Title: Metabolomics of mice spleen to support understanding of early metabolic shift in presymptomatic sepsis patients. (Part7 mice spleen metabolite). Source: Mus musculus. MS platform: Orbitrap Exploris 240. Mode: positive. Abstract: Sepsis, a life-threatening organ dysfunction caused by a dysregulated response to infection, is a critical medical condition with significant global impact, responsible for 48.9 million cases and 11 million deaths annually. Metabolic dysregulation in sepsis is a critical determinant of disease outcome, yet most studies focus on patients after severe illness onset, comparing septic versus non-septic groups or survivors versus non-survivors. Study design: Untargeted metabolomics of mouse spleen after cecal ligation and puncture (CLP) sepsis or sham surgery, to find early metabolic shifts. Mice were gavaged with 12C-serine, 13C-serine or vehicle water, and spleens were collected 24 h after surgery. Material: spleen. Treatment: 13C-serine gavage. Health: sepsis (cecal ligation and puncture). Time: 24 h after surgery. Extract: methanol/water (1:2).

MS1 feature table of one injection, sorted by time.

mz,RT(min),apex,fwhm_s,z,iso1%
372.202,6.55,4.4e5,2,-,-
776.413,6.55,2.9e5,3,-,-
580.294,6.56,1.5e6,3,3,102
347.171,6.56,1.1e6,3,-,-
513.274,6.56,7.1e5,4,-,-
345.213,6.56,6.5e5,4,-,-
785.946,6.56,5.3e5,3,-,-
435.211,6.56,4.3e5,3,-,-
869.937,6.56,3.6e5,3,2,76
120.081,6.57,2.8e6,3,-,-
332.218,6.57,2.6e6,3,-,-
132.102,6.57,2.2e6,3,-,-
501.271,6.57,2.0e6,2,-,-
334.176,6.57,1.8e6,3,-,-
253.152,6.57,1.5e6,3,-,-
651.916,6.57,1.5e6,3,2,72
434.947,6.57,1.3e6,3,3,84
575.778,6.57,1.2e6,3,2,60
364.187,6.57,8.2e5,6,-,-
716.386,6.57,7.5e5,3,1,73
354.200,6.57,6.2e5,3,-,-
557.649,6.57,5.9e5,3,-,-
201.123,6.57,5.4e5,3,-,-
555.318,6.57,4.6e5,4,-,-
326.148,6.57,4.6e5,3,-,-
656.349,6.58,2.9e6,3,2,65
282.142,6.58,2.1e6,3,-,-
495.318,6.58,2.1e6,2,-,-
774.673,6.58,1.5e6,3,2,50
483.238,6.58,1.4e6,3,2,48
774.420,6.58,1.2e6,3,-,-
619.939,6.58,7.0e5,3,-,-
327.137,6.58,6.9e5,3,-,-
619.740,6.58,6.6e5,3,-,-
351.131,6.58,6.2e5,3,-,-
130.086,6.58,6.1e5,3,-,-
582.379,6.58,5.9e5,3,-,-
620.140,6.58,5.9e5,3,-,-
487.314,6.58,3.6e5,3,-,-
619.539,6.58,3.3e5,3,-,-
318.202,6.58,2.8e5,6,-,-
267.168,6.59,3.1e6,3,-,-
458.309,6.59,1.6e6,3,-,-
738.651,6.59,1.5e6,3,-,-
738.400,6.59,1.3e6,3,2,57
489.274,6.59,1.1e6,3,-,-
377.185,6.59,1.0e6,3,-,-
738.148,6.59,8.7e5,3,1,48
774.172,6.59,8.6e5,3,-,-
302.207,6.59,8.2e5,3,-,-
727.423,6.59,7.7e5,3,2,82
617.966,6.59,4.9e5,3,3,128
564.829,6.59,4.4e5,3,2,86
670.419,6.59,3.3e5,6,-,-
359.229,6.59,3.1e5,4,-,-
626.822,6.60,2.3e6,3,2,85
415.219,6.60,2.0e6,3,-,-
466.614,6.60,1.9e6,3,3,63
256.166,6.60,1.7e6,3,-,-
257.150,6.60,1.7e6,5,1,11
296.158,6.60,1.7e6,3,-,-
650.706,6.60,1.6e6,3,3,102
644.909,6.60,1.5e6,3,2,60
658.816,6.60,1.3e6,3,-,-
655.396,6.60,1.2e6,3,3,116
336.192,6.60,1.2e6,4,-,-
288.192,6.60,1.1e6,3,-,-
430.275,6.60,1.1e6,3,3,65
368.161,6.60,8.7e5,5,-,-
384.190,6.60,8.3e5,3,-,-
418.551,6.60,7.2e5,3,-,-
572.341,6.60,7.0e5,3,-,-
691.459,6.60,6.8e5,2,-,-
395.263,6.60,6.1e5,2,-,-
332.323,6.60,5.8e5,3,-,-
331.989,6.60,5.7e5,3,-,-
490.287,6.60,5.7e5,3,-,-
358.174,6.60,5.6e5,3,-,-
134.081,6.60,5.4e5,3,-,-
437.201,6.60,4.7e5,3,-,-
760.410,6.60,4.6e5,3,-,-
593.340,6.60,4.0e5,3,-,-
187.108,6.60,3.2e5,6,-,-
199.180,6.60,3.0e5,15,-,-
418.208,6.62,3.1e6,3,1,24
440.191,6.62,2.0e6,3,-,-
630.805,6.62,1.1e6,4,2,58
642.351,6.62,1.0e6,2,-,-
642.100,6.62,8.1e5,3,-,-
646.773,6.62,7.6e5,3,2,65
855.797,6.62,5.8e5,3,3,131
405.215,6.62,5.8e5,4,-,-
68.925,6.62,5.2e5,3,-,-
171.101,6.62,3.6e5,6,-,-
385.245,6.62,3.1e5,3,-,-
316.223,6.63,3.0e6,3,1,19
495.767,6.63,1.8e6,3,2,44
557.329,6.63,1.0e6,3,1,38
338.205,6.63,8.6e5,3,-,-
399.260,6.63,7.9e5,4,-,-
774.587,6.63,7.2e5,4,-,-
774.446,6.63,7.1e5,3,-,-
774.730,6.63,6.9e5,4,-,-
781.450,6.63,4.9e5,3,3,93
187.096,6.63,4.6e5,3,-,-
738.763,6.63,4.5e5,3,3,95
923.695,6.63,3.9e5,4,-,-
781.731,6.63,3.4e5,3,-,-
421.243,6.63,3.1e5,6,-,-
775.017,6.63,2.8e5,3,-,-
687.885,6.64,2.6e6,3,2,59
687.634,6.64,2.2e6,3,2,84
397.748,6.64,1.2e6,3,2,50
392.218,6.64,1.1e6,5,-,-
774.301,6.64,8.8e5,3,-,-
916.843,6.64,7.7e5,3,-,-
776.588,6.64,7.2e5,3,-,-
903.517,6.64,6.1e5,3,-,-
903.350,6.64,5.7e5,3,-,-
776.732,6.64,5.2e5,4,-,-
753.865,6.64,5.2e5,3,-,-
774.875,6.64,5.0e5,4,-,-
732.092,6.64,4.7e5,3,-,-
429.211,6.64,4.4e5,3,-,-
783.590,6.64,4.2e5,3,-,-
791.881,6.64,4.0e5,3,-,-
914.184,6.64,3.9e5,3,-,-
754.151,6.64,3.8e5,3,-,-
906.020,6.64,3.5e5,3,-,-
679.516,6.64,3.5e5,3,-,-
829.407,6.64,3.4e5,3,-,-
777.917,6.64,3.3e5,3,-,-
905.519,6.64,3.2e5,3,3,186
447.228,6.65,1.0e6,3,3,62
701.280,6.65,7.7e5,3,2,49
793.887,6.65,7.5e5,3,2,74
662.347,6.65,6.9e5,3,3,125
668.874,6.65,6.1e5,3,-,-
709.750,6.65,5.1e5,3,-,-
676.390,6.65,4.7e5,3,-,-
926.029,6.65,4.4e5,3,-,-
905.687,6.65,4.3e5,3,-,-
350.206,6.65,4.2e5,3,-,-
925.862,6.65,4.2e5,2,3,105
879.675,6.65,3.7e5,5,-,-
923.529,6.65,3.5e5,3,-,-
776.875,6.65,3.3e5,3,-,-
213.160,6.66,3.0e6,3,-,-
476.307,6.66,2.8e6,3,-,-
642.373,6.66,2.6e6,3,2,77
73.704,6.66,2.3e6,4,-,-
690.289,6.66,2.1e6,4,2,62
631.845,6.66,2.1e6,3,-,-
225.121,6.66,2.0e6,3,-,-
73.760,6.66,1.8e6,3,-,-
486.292,6.66,1.8e6,3,-,-
277.118,6.66,1.5e6,3,-,-
382.245,6.66,1.5e6,3,-,-
430.302,6.66,1.5e6,3,-,-
631.594,6.66,1.3e6,3,2,115
841.790,6.66,1.2e6,3,3,133
575.778,6.66,9.1e5,3,2,51
698.849,6.66,9.1e5,3,2,82
906.157,6.66,8.4e5,3,-,-
362.211,6.66,8.0e5,3,-,-
799.675,6.66,8.0e5,3,-,-
171.113,6.66,7.9e5,4,-,-
726.386,6.66,7.4e5,2,-,-
73.816,6.66,6.8e5,4,-,-
521.782,6.66,6.5e5,3,-,-
689.787,6.66,6.4e5,3,-,-
679.869,6.66,5.5e5,3,-,-
799.425,6.66,5.3e5,6,-,-
754.007,6.66,5.0e5,3,-,-
73.703,6.66,3.6e5,4,-,-
726.138,6.66,3.3e5,3,-,-
682.304,6.66,3.3e5,3,-,-
308.160,6.67,2.8e6,3,-,-
956.816,6.67,2.7e6,3,3,152
290.150,6.67,1.6e6,3,-,-
720.146,6.67,1.6e6,3,2,71
566.276,6.67,1.4e6,3,2,60
719.896,6.67,1.1e6,3,2,122
907.473,6.67,8.0e5,3,-,-
602.832,6.67,6.9e5,3,-,-
685.813,6.67,2.8e5,3,-,-
899.518,6.67,2.8e5,3,-,-
918.473,6.68,2.9e6,3,3,117
590.969,6.68,2.8e6,3,3,92
267.168,6.68,2.2e6,3,-,-
461.333,6.68,2.1e6,2,-,-
689.859,6.68,2.1e6,3,-,-
86.096,6.68,2.0e6,3,-,-
651.546,6.68,1.5e6,3,-,-
651.345,6.68,1.5e6,3,-,-
885.950,6.68,1.0e6,3,2,90
261.144,6.68,9.4e5,3,-,-
651.746,6.68,8.5e5,3,-,-
560.845,6.68,8.1e5,3,2,70
630.359,6.68,7.2e5,2,-,-
819.426,6.68,4.3e5,3,-,-
435.260,6.69,2.3e6,3,-,-
267.134,6.69,2.2e6,3,-,-
241.094,6.69,1.6e6,3,-,-
160.076,6.69,1.5e6,3,-,-
609.656,6.69,1.5e6,3,3,104
710.906,6.69,1.4e6,3,2,80
185.128,6.69,1.1e6,4,-,-
157.133,6.69,9.0e5,3,-,-
750.373,6.69,8.4e5,2,2,85
711.922,6.69,6.0e5,3,2,85
474.273,6.69,5.7e5,3,3,130
789.081,6.69,5.3e5,2,3,229
289.116,6.69,4.6e5,3,-,-
589.353,6.69,3.4e5,3,-,-
592.310,6.69,3.3e5,3,-,-
776.408,6.69,3.0e5,3,-,-
255.111,6.69,2.8e5,3,-,-
480.251,6.70,1.8e6,3,2,49
788.909,6.70,1.5e6,3,2,82
336.138,6.70,1.4e6,3,1,19
749.410,6.70,1.4e6,3,-,-
749.159,6.70,1.3e6,3,2,66
332.218,6.70,8.7e5,3,-,-
748.907,6.70,7.6e5,3,-,-
319.108,6.70,6.3e5,3,-,-
554.811,6.70,5.4e5,4,2,61
789.912,6.70,5.3e5,3,-,-
338.205,6.70,5.2e5,2,-,-
366.202,6.70,4.8e5,3,-,-
104.053,6.70,3.8e5,2,-,-
601.353,6.70,3.5e5,4,-,-
606.372,6.70,3.5e5,3,2,62
267.180,6.70,3.3e5,6,-,-
884.803,6.70,2.9e5,3,3,138
257.149,6.71,2.9e6,3,-,-
275.160,6.71,2.3e6,3,-,-
520.333,6.71,2.2e6,3,1,25
628.663,6.71,1.4e6,3,3,107
664.105,6.71,1.2e6,3,2,44
527.314,6.71,1.0e6,3,2,72
419.209,6.71,9.8e5,3,-,-
799.927,6.71,6.2e5,3,-,-
412.209,6.71,4.8e5,3,-,-
73.065,6.71,4.4e5,3,-,-
167.107,6.71,3.9e5,9,-,-
378.202,6.73,2.3e6,3,1,19
582.786,6.73,2.1e6,3,2,59
817.685,6.73,1.6e6,3,-,-
817.434,6.73,1.6e6,3,2,53
309.181,6.73,1.1e6,3,1,16
237.123,6.73,1.1e6,3,-,-
817.183,6.73,8.5e5,3,1,51
654.149,6.73,8.4e5,3,-,-
654.349,6.73,8.0e5,3,-,-
653.948,6.73,6.5e5,2,-,-
275.113,6.73,5.9e5,6,-,-
654.550,6.73,5.7e5,3,-,-
259.105,6.73,5.5e5,3,-,-
186.149,6.73,4.9e5,3,-,-
285.122,6.73,3.3e5,7,-,-
229.154,6.73,3.2e5,3,-,-
318.181,6.74,2.4e6,3,-,-
407.265,6.74,1.8e6,4,1,27
649.380,6.74,1.8e6,3,2,81
400.184,6.74,8.3e5,3,-,-
357.214,6.74,5.9e5,4,2,36
435.272,6.74,4.5e5,3,-,-
510.329,6.74,4.3e5,3,-,-
612.698,6.74,3.5e5,3,-,-
713.423,6.74,3.5e5,3,-,-
453.282,6.74,3.5e5,3,-,-
306.191,6.74,3.4e5,3,-,-
490.246,6.75,2.3e6,3,2,43
243.170,6.75,2.0e6,3,1,12
492.318,6.75,8.8e5,3,1,36
283.126,6.75,7.8e5,3,-,-
781.421,6.75,6.7e5,3,2,59
340.259,6.75,5.6e5,3,-,-
206.154,6.75,4.4e5,3,-,-
654.833,6.75,4.3e5,3,-,-
164.074,6.75,4.3e5,3,-,-
781.170,6.75,3.3e5,4,2,154
123.117,6.75,3.2e5,3,-,-
302.149,6.75,3.1e5,3,-,-
558.259,6.75,3.1e5,3,-,-
490.290,6.76,1.4e6,3,2,54
180.102,6.76,1.0e6,3,-,-
301.152,6.76,9.7e5,5,-,-
331.650,6.76,8.8e5,3,2,27
273.121,6.76,8.5e5,3,-,-
482.937,6.76,3.7e5,3,-,-
158.081,6.76,3.2e5,2,-,-
723.902,6.76,3.1e5,3,-,-
322.176,6.76,3.1e5,3,-,-
528.790,6.77,1.7e6,3,2,61
309.145,6.77,7.6e5,3,-,-
291.134,6.77,6.6e5,3,-,-
403.940,6.77,6.4e5,3,3,56
362.208,6.77,5.8e5,5,-,-
580.825,6.77,5.0e5,3,2,67
662.294,6.77,4.3e5,3,1,28
310.149,6.77,3.9e5,5,-,-
315.105,6.77,3.7e5,5,-,-
496.298,6.77,3.1e5,3,-,-
233.102,6.77,3.0e5,5,-,-
425.277,6.77,2.9e5,3,-,-
605.406,6.78,2.2e6,3,2,67
564.359,6.78,1.6e6,3,1,26
333.156,6.78,1.1e6,3,-,-
355.138,6.78,1.0e6,3,1,18
444.277,6.78,1.0e6,3,-,-
193.143,6.78,9.7e5,5,-,-
813.201,6.78,7.3e5,3,-,-
707.421,6.78,7.1e5,3,2,68
414.740,6.78,6.2e5,3,2,44
812.951,6.78,6.1e5,3,2,62
650.561,6.78,5.5e5,3,-,-
413.276,6.78,5.0e5,3,-,-
215.125,6.78,4.9e5,5,-,-
489.790,6.78,4.6e5,3,-,-
574.684,6.78,3.8e5,3,-,-
117.091,6.78,3.4e5,5,-,-
812.700,6.78,2.9e5,3,-,-
401.276,6.79,2.1e6,5,1,20
527.753,6.79,1.7e6,3,2,65
483.964,6.79,7.5e5,3,3,82
347.171,6.79,7.4e5,3,-,-
423.258,6.79,7.3e5,4,-,-
394.234,6.79,3.9e5,3,-,-
650.762,6.79,3.5e5,3,-,-
595.848,6.79,3.2e5,3,2,85
558.280,6.79,3.0e5,3,-,-
387.297,6.80,1.0e6,3,-,-
299.139,6.80,8.3e5,2,-,-
213.160,6.80,6.1e5,3,-,-
799.190,6.80,3.8e5,3,-,-
798.942,6.80,3.0e5,3,2,80
415.303,6.81,2.2e6,3,-,-
352.221,6.81,1.8e6,3,-,-
679.875,6.81,1.6e6,3,2,69
660.602,6.81,1.1e6,3,-,-
496.313,6.81,9.4e5,3,-,-
295.129,6.81,8.1e5,3,-,-
612.413,6.81,7.0e5,3,-,-
660.350,6.81,5.7e5,3,2,106
340.163,6.81,5.7e5,3,-,-
817.327,6.81,5.0e5,4,-,-
817.186,6.81,4.4e5,3,-,-
712.716,6.81,4.0e5,3,3,104
449.790,6.81,3.8e5,3,-,-
199.144,6.81,3.5e5,3,-,-
817.041,6.81,3.0e5,3,-,-
796.417,6.81,2.9e5,4,-,-
595.641,6.83,1.8e6,3,3,96
608.383,6.83,1.2e6,3,-,-
573.283,6.83,7.2e5,3,2,73
433.245,6.83,7.2e5,3,-,-
350.207,6.83,6.8e5,3,-,-
372.189,6.83,4.8e5,2,-,-
132.102,6.83,4.6e5,5,-,-
817.472,6.83,4.3e5,3,-,-
880.131,6.83,3.8e5,3,3,120
661.103,6.83,2.8e5,3,-,-
905.510,6.84,2.3e6,3,2,94
210.110,6.84,1.8e6,3,-,-
316.223,6.84,1.4e6,3,-,-
761.894,6.84,1.3e6,3,-,-
605.320,6.84,1.2e6,3,-,-
761.644,6.84,1.1e6,3,2,74
523.349,6.84,9.4e5,2,-,-
317.126,6.84,7.9e5,3,-,-
769.626,6.84,7.6e5,3,2,55
338.205,6.84,7.3e5,3,-,-
559.339,6.84,7.0e5,2,-,-
639.327,6.84,6.9e5,3,2,107
652.733,6.84,6.7e5,3,-,-
188.128,6.84,6.6e5,3,-,-
379.095,6.84,6.4e5,3,-,-
611.336,6.84,6.0e5,3,3,94
769.375,6.84,6.0e5,3,2,80
487.195,6.84,5.4e5,3,-,-
892.959,6.84,5.4e5,3,2,101
332.218,6.84,5.0e5,3,-,-
612.106,6.84,4.3e5,3,-,-
504.302,6.84,4.3e5,3,-,-
621.982,6.84,3.7e5,3,3,120
453.259,6.84,3.7e5,3,-,-
152.107,6.84,3.2e5,3,-,-
755.450,6.84,3.0e5,3,-,-
153.091,6.84,2.9e5,6,-,-
261.160,6.84,2.8e5,3,-,-
812.473,6.84,2.8e5,2,-,-
579.315,6.85,2.3e6,2,-,-
709.372,6.85,1.9e6,3,2,115
605.120,6.85,1.5e6,3,-,-
290.150,6.85,1.3e6,3,-,-
604.920,6.85,1.2e6,3,-,-
95.085,6.85,9.2e5,3,-,-
302.207,6.85,8.9e5,3,-,-
